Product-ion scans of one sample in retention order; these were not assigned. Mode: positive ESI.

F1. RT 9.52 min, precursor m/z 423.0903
{"m_z": [83.058, 158.962, 180.990, 196.137, 228.106, 231.025, 243.059, 243.110, 286.995, 287.052, 337.099, 338.083, 338.111, 365.132, 367.192, 405.345, 407.344, 421.176, 421.241, 421.317], "i": [15, 13, 53, 6, 23, 10, 22, 27, 22, 16, 100, 11, 19, 67, 25, 13, 16, 18, 39, 14]}

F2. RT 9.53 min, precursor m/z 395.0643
{"m_z": [124.935, 176.051, 190.901, 191.007, 226.955, 337.019, 337.054, 337.102, 337.215, 338.116, 339.120, 377.255, 393.181, 393.214, 393.267, 393.303], "i": [6, 10, 4, 8, 10, 13, 21, 100, 5, 27, 8, 13, 11, 6, 12, 31]}

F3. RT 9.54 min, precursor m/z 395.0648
{"m_z": [158.959, 225.891, 226.944, 261.063, 337.040, 337.097, 338.027, 338.101, 338.815, 353.318, 354.121, 372.211, 393.215, 393.260, 393.311], "i": [10, 11, 9, 8, 10, 100, 5, 14, 4, 11, 9, 12, 13, 23, 16]}

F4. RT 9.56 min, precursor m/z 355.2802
{"m_z": [127.114, 284.970, 294.151, 312.087, 316.988, 336.294, 353.198, 353.228, 355.276], "i": [5, 6, 4, 3, 5, 4, 5, 6, 100]}

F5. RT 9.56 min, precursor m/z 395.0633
{"m_z": [269.263, 328.091, 337.070, 337.107, 338.053, 338.083, 338.114, 339.090, 393.181, 393.283, 393.367], "i": [9, 6, 22, 100, 7, 8, 9, 8, 9, 17, 5]}

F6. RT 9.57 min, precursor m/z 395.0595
{"m_z": [80.944, 82.937, 111.116, 194.216, 226.945, 227.071, 253.139, 256.228, 337.055, 337.101, 338.102, 339.118, 352.215, 367.194, 393.228, 393.287], "i": [8, 6, 7, 5, 7, 7, 8, 6, 19, 100, 18, 6, 6, 4, 12, 20]}

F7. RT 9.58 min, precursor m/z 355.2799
{"m_z": [158.971, 162.043, 203.020, 218.071, 290.035, 315.272, 353.033, 353.221, 353.251, 353.344], "i": [33, 53, 67, 70, 44, 56, 47, 100, 96, 53]}

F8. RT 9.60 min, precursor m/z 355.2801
{"m_z": [151.975, 158.957, 162.041, 218.941, 355.282], "i": [6, 7, 5, 10, 100]}

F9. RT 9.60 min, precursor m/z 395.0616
{"m_z": [173.102, 190.901, 201.167, 241.194, 248.246, 261.079, 336.995, 337.068, 337.108, 338.108, 339.263, 393.096, 393.214, 393.269, 393.300], "i": [13, 7, 8, 15, 15, 8, 6, 13, 100, 29, 8, 9, 8, 13, 29]}

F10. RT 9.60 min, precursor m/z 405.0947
{"m_z": [214.836, 267.155, 268.995, 337.043, 337.105, 338.021, 338.067, 338.109, 365.111, 373.239, 402.377, 402.833, 403.269], "i": [16, 13, 11, 10, 100, 5, 7, 18, 11, 10, 8, 9, 12]}

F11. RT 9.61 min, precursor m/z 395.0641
{"m_z": [80.945, 90.976, 189.000, 204.047, 281.144, 296.099, 325.209, 336.989, 337.030, 337.106, 338.020, 338.108, 339.184, 349.192, 359.223, 379.318, 393.211, 393.299], "i": [9, 5, 6, 5, 7, 6, 6, 4, 5, 100, 6, 50, 6, 8, 5, 11, 14, 23]}

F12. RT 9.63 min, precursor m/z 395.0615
{"m_z": [80.945, 226.954, 229.050, 279.212, 324.108, 329.064, 334.191, 337.049, 337.102, 338.102, 393.213, 393.301], "i": [8, 8, 4, 5, 4, 4, 4, 12, 100, 16, 6, 10]}

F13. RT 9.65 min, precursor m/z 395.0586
{"m_z": [90.959, 158.961, 174.014, 191.055, 192.025, 239.064, 258.822, 261.100, 283.152, 286.984, 308.133, 337.107, 338.104, 338.971, 339.125, 344.410, 351.940, 379.321, 393.229, 393.288], "i": [9, 11, 6, 7, 9, 7, 6, 7, 15, 7, 8, 100, 9, 5, 20, 5, 5, 9, 9, 28]}

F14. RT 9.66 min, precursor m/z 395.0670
{"m_z": [80.934, 107.938, 158.957, 190.900, 201.065, 208.890, 260.951, 306.948, 312.131, 337.033, 337.100, 359.223, 378.331, 393.217, 393.264, 393.299], "i": [7, 9, 8, 7, 7, 4, 4, 6, 4, 5, 100, 8, 7, 7, 9, 26]}

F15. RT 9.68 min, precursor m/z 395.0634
{"m_z": [90.928, 90.979, 158.955, 190.889, 226.942, 257.142, 289.281, 329.172, 337.027, 337.063, 337.109, 338.079, 338.115, 347.245, 377.337, 393.254, 393.302], "i": [14, 20, 11, 9, 8, 6, 10, 7, 16, 36, 100, 14, 21, 11, 12, 17, 23]}

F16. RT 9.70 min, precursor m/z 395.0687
{"m_z": [156.988, 158.940, 198.946, 226.955, 242.937, 322.297, 325.024, 329.016, 337.052, 337.104, 338.101, 339.193, 348.993, 371.083, 393.302], "i": [12, 10, 9, 13, 8, 11, 8, 8, 7, 100, 28, 9, 6, 8, 7]}

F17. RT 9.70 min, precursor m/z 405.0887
{"m_z": [207.143, 262.119, 267.929, 271.013, 334.347, 334.818, 334.861, 336.199, 337.010, 337.101, 338.123, 339.084, 339.118, 403.145, 403.186], "i": [8, 4, 11, 11, 6, 11, 16, 12, 11, 100, 24, 5, 13, 11, 15]}

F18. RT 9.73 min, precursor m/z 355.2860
{"m_z": [158.963, 162.995, 217.096, 226.954, 255.075, 291.098, 312.991, 316.125, 323.400, 353.138, 353.237, 353.290], "i": [68, 77, 83, 87, 49, 70, 37, 35, 89, 23, 73, 100]}

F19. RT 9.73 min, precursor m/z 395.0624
{"m_z": [158.962, 190.910, 213.154, 213.995, 268.943, 337.013, 337.104, 337.989, 338.108, 339.112, 390.041, 393.154, 393.296], "i": [7, 6, 7, 5, 5, 9, 100, 7, 14, 7, 7, 7, 14]}

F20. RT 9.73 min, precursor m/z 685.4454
{"m_z": [213.033, 213.109, 228.117, 245.092, 283.256, 287.157, 294.949, 309.282, 337.106, 337.770, 343.128, 347.149, 366.127, 367.138, 371.157, 374.207, 374.327, 375.061, 443.397, 449.817, 549.334, 599.944, 648.257], "i": [22, 33, 27, 14, 29, 31, 26, 27, 100, 31, 16, 23, 23, 23, 25, 27, 19, 19, 18, 34, 16, 33, 15]}

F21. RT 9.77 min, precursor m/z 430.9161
{"m_z": [80.951, 90.984, 158.963, 217.069, 219.163, 226.911, 226.953, 243.937, 294.931, 365.073, 365.136, 366.069, 366.144, 373.159, 429.223, 429.276, 429.318], "i": [29, 38, 41, 24, 5, 15, 100, 27, 18, 18, 29, 14, 18, 20, 26, 32, 21]}

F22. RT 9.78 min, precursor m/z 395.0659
{"m_z": [190.904, 216.930, 226.940, 227.966, 249.900, 259.090, 312.976, 326.998, 334.244, 335.201, 337.029, 337.104, 338.088, 338.123, 339.117, 349.245, 356.942, 359.439, 393.247, 393.296], "i": [4, 7, 9, 8, 9, 4, 5, 7, 7, 7, 6, 100, 14, 7, 6, 8, 8, 8, 13, 20]}

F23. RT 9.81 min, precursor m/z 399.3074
{"m_z": [138.951, 231.003, 271.237, 284.802, 332.942, 339.112, 343.175, 343.216, 369.797, 369.863, 382.944, 397.305, 397.331, 399.308], "i": [12, 7, 5, 9, 14, 8, 4, 9, 3, 6, 4, 11, 17, 100]}

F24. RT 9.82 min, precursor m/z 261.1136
{"m_z": [261.043, 261.069, 261.109], "i": [7, 14, 100]}

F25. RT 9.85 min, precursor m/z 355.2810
{"m_z": [80.946, 82.943, 185.018, 216.905, 226.949, 242.807, 283.174, 287.150, 353.214, 353.313, 355.279], "i": [14, 13, 8, 13, 12, 10, 3, 7, 11, 3, 100]}

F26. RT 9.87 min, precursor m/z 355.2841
{"m_z": [80.947, 82.941, 90.980, 100.105, 184.889, 200.006, 215.015, 218.087, 219.061, 235.286, 261.256, 286.904, 310.832, 313.207, 313.238, 353.073, 353.190, 353.246, 355.279], "i": [20, 10, 3, 13, 8, 10, 5, 15, 9, 3, 8, 7, 7, 8, 8, 8, 7, 8, 100]}

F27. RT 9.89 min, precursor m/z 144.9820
{"m_z": [103.956, 121.966, 123.970, 131.956, 144.981], "i": [13, 88, 5, 5, 100]}

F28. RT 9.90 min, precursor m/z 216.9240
{"m_z": [80.952], "i": [100]}

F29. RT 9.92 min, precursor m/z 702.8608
{"m_z": [226.950, 227.953, 244.976, 293.872, 294.899, 298.928, 323.277, 362.926, 365.101, 365.130, 430.915, 431.912, 432.912, 437.186, 498.893, 499.897, 561.850, 566.879, 634.822], "i": [100, 7, 4, 6, 9, 4, 5, 29, 6, 6, 62, 6, 4, 4, 29, 4, 5, 14, 4]}

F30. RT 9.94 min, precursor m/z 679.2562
{"m_z": [200.957, 337.108, 338.102, 339.107, 365.136, 366.104, 366.141, 367.145], "i": [5, 43, 7, 6, 100, 6, 21, 6]}

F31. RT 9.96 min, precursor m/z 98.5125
{"m_z": [74.937, 75.091, 87.507, 90.499, 90.952, 98.513], "i": [23, 5, 26, 46, 38, 100]}

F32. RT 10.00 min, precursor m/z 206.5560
{"m_z": [105.034, 108.852, 125.989, 154.982, 161.953, 162.007, 164.964, 167.029, 191.943], "i": [100, 4, 23, 8, 12, 7, 4, 8, 8]}

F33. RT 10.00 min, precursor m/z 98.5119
{"m_z": [87.005, 88.004, 88.939, 90.945, 96.010, 97.011], "i": [100, 43, 33, 45, 25, 55]}

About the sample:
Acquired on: maXis
Run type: blank
Method: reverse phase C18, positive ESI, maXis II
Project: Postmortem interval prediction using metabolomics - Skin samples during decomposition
